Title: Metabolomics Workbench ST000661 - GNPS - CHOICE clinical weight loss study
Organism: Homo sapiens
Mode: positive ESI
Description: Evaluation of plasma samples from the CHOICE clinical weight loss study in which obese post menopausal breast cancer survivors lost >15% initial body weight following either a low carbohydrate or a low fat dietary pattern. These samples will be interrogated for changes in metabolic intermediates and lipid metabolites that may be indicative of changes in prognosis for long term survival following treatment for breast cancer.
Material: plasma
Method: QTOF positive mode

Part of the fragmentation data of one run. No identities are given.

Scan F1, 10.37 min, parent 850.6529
577.510,100  576.505,93  551.496,50  550.491,46  552.506,42  578.520,37  553.509,35  575.504,29  579.524,28  549.486,14  605.537,8  604.536,7  833.752,5

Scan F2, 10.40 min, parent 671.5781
671.573,100  383.294,14  369.351,11  282.083,3  121.110,2  423.364,2

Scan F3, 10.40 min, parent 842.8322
842.833,100  586.591,21  264.267,16  236.235,11  840.037,4  250.253,4  392.387,2  784.572,2  614.618,2  556.550,1

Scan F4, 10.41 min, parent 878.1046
578.515,100  577.510,97  603.525,91  604.528,80  579.524,77  580.527,58  576.505,47  602.521,42  860.768,25  575.500,18  601.516,15  605.539,8  606.542,7  875.005,5

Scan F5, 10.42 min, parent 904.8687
603.529,100  604.529,80  605.535,71  601.517,55  606.545,36  602.522,25  607.548,20  887.787,20  883.771,8  339.286,7  265.252,7  599.503,7  627.531,6  900.793,6  577.515,5  575.498,4  886.854,4

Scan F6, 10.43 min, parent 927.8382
910.784,100  628.535,88  630.549,73  605.539,48  602.520,46  627.530,45  629.545,40  604.536,38  606.544,38  626.514,26  601.518,22  579.524,20  625.513,17  580.527,15  607.557,15  608.560,15  603.534,14  578.520,13  600.508,9  892.785,9  654.545,8  624.506,7  341.302,6  924.859,6  653.539,6  288.241,5  339.288,5  599.502,5

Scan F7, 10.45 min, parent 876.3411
578.523,100  576.504,98  602.523,97  575.501,69  577.518,52  601.519,48  604.536,17  858.761,16  603.533,11  574.491,5  874.785,4

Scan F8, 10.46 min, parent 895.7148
615.627,100  264.269,89  614.629,50  612.603,40  265.271,40  591.535,37  613.614,29  611.488,27  262.251,23  625.503,20  614.528,19  613.520,16

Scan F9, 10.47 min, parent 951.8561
604.538,100  603.533,67  652.537,54  934.791,52  630.553,32  651.532,29  606.549,29  650.521,20  629.550,17  628.537,15  605.549,14  649.520,9  627.534,8  632.568,8  313.253,8  339.290,7  654.553,7  948.805,6  626.522,5  678.550,5  916.786,4  631.566,4  578.519,4

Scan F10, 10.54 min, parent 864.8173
577.518,100  551.501,75  565.514,14  549.483,12  605.545,11  239.236,10  591.533,9  593.553,7  579.532,7  575.696,6  265.254,5  578.524,4  313.276,4

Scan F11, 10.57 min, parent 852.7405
579.525,100  578.522,88  553.508,53  552.505,51  577.517,27  551.502,21

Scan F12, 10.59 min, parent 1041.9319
1041.928,100  957.783,64  883.763,52  369.353,42  603.523,15  882.786,11  195.036,10  673.589,7  671.562,7  673.501,5  997.799,5  957.842,5  247.249,3  988.767,3  233.227,3

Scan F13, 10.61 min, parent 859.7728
859.770,100  577.517,36  603.536,17  841.764,3  575.502,2  579.528,2  313.271,2  339.294,1

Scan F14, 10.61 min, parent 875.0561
601.519,100  577.519,99  575.503,92  603.542,21  857.761,14  618.619,12  549.487,7

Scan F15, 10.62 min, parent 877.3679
577.518,100  603.535,71  575.502,13  579.533,11  578.522,8  604.539,6

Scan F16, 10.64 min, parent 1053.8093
881.757,100  195.036,41  625.514,12  599.503,11  881.809,7  577.523,6  603.539,5

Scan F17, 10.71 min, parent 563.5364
563.537,100  195.043,11  121.101,3  57.071,1

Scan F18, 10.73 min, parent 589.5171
589.519,100  395.072,8  201.044,6  253.276,3

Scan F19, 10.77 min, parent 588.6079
588.609,100  252.268,31  238.250,22  266.286,16  394.049,13  56.053,4  97.102,3  67.058,1

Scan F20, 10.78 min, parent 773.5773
773.572,100  345.209,49  369.353,20  405.230,8  184.073,4  149.138,3  698.598,3

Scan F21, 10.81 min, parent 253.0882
195.036,100  116.969,92  59.065,45  253.089,11  134.978,9

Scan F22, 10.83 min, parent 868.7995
581.542,100  580.539,96  579.534,28

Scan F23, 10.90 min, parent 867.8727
580.538,100  579.535,56

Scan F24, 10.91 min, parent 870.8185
870.807,100  580.535,38  582.544,21  581.539,18  579.532,16  583.546,13  867.773,7  853.726,3  597.483,2  253.250,2  573.486,2  868.055,2  599.500,2  579.573,2

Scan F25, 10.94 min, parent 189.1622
189.162,100  105.073,43  147.119,29  95.088,23  133.118,21  81.071,16  79.056,16  55.061,4

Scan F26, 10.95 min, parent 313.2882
313.291,100  149.022,41  91.056,24  133.101,13  145.107,12  296.123,8  269.039,8  149.131,6  161.135,3  161.149,3  147.121,3  135.116,3

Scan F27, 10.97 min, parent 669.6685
370.354,100  369.352,59

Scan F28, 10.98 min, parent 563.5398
563.538,100  195.044,4  111.117,3  71.088,2  83.088,2  281.054,1  561.696,1  85.102,1  57.080,1  55.065,1

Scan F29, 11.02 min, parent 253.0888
195.036,100  116.969,76  59.064,39  253.089,9  134.980,6

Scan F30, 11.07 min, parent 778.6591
778.661,100  743.617,92  473.323,32  761.616,9  221.052,8  737.568,7  725.599,7  431.283,7  761.641,6  369.348,6  221.044,6  193.021,4

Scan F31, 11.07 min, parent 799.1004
411.048,100  217.019,55  605.079,34  799.095,13  587.057,10  604.038,4

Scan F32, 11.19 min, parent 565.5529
565.555,100  371.055,58  195.039,14  329.007,5  371.257,4  268.961,4  310.994,3  445.197,3  371.196,2

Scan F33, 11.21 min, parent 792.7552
792.765,100  775.731,61  751.599,31  447.491,29  369.349,18  184.076,11  775.786,10  757.638,8  327.236,8  383.252,7  464.520,7  521.462,6  651.522,5  135.121,3  622.947,3  603.539,3  564.552,3  519.436,3  323.231,3  493.388,3  455.389,3  790.095,3  774.526,3  393.410,3  147.116,2

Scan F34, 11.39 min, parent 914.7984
914.796,100  486.429,20  165.091,13  429.373,8

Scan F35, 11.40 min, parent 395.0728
201.044,100  395.074,51  140.987,11  98.941,6  219.056,6

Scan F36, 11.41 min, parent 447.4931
195.034,100  343.016,76  431.098,63  116.968,51  85.104,28  83.091,28  71.089,26  342.010,23  326.986,22  134.980,21  419.380,12  137.061,7  73.052,5  57.073,5

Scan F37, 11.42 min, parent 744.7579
744.764,100  727.728,61  447.493,23  184.073,21  726.547,11  447.484,9  726.577,5  691.508,5  125.131,5  298.275,5  358.203,4

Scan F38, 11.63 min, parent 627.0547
238.999,100  433.026,62  609.049,50  393.039,29  450.980,20  217.017,16  540.874,9  627.062,7  348.874,7

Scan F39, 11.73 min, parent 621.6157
621.618,100  195.036,12  509.187,6  526.224,5  565.250,4  427.011,2  116.969,2  223.054,1  71.089,1

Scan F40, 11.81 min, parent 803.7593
803.760,100  743.621,14  785.670,8  743.460,5  473.329,4  221.047,4  701.568,2  761.636,2  725.607,2  431.281,1  744.455,1  461.293,1  620.472,1  393.033,1  184.074,1  179.001,1  491.339,1  489.316,1  193.018,1

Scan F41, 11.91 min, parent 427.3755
217.017,100  232.991,68  233.075,39  233.012,37  185.117,34  344.983,18  262.982,8  146.874,7  324.913,7  165.093,6  195.040,5  233.101,5

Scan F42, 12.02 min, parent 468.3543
425.339,100  202.060,67  451.362,55  385.992,42  188.046,34  427.007,26  217.015,24  274.063,16  244.106,8  239.002,8  195.036,7  146.871,6  385.967,5  274.124,4

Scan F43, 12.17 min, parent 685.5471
685.552,100  317.209,11  449.356,4  581.530,3  317.230,3  429.086,2  342.030,2  222.091,2  221.088,2  667.304,2  667.384,2  393.037,2  430.103,1  341.020,1  523.124,1  401.999,1  683.383,1  650.458,1  625.221,1  490.944,1  430.087,1  217.018,1  355.061,1  195.043,1  165.089,1

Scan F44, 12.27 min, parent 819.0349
819.039,100  393.036,41  625.031,7  607.028,5  801.055,5  217.017,3  603.028,3

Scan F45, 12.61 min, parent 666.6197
369.350,100  631.537,21

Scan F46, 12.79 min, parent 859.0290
665.003,100  859.031,39  448.993,14

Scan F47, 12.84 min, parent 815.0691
621.039,100  603.030,97  797.058,74  427.012,58  815.069,44  324.908,6  445.022,5

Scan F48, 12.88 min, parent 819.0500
819.041,100  393.035,34  625.030,16  431.005,14  607.017,14  624.990,12  801.044,11  603.035,5  756.843,5  626.988,4  448.986,3  606.039,3  217.019,3  733.950,3  540.868,2  800.823,2  800.983,2  774.886,2  758.824,2  449.018,2  774.766,1  774.857,1  775.061,1

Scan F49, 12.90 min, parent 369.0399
369.037,100  195.036,33  193.019,27  116.969,22  326.990,20  351.030,19  157.001,14  175.012,11  266.934,10  182.846,9  130.947,8  224.885,7  309.000,5  128.965,5  192.874,4  134.981,4  116.980,3  201.039,3  159.017,2  132.961,2  128.954,2

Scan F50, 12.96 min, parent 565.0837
371.054,100  195.036,32  329.007,15  565.082,9  310.996,6  116.969,4

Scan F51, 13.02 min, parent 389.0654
195.036,100  116.969,37  371.054,19  389.064,6  134.979,5
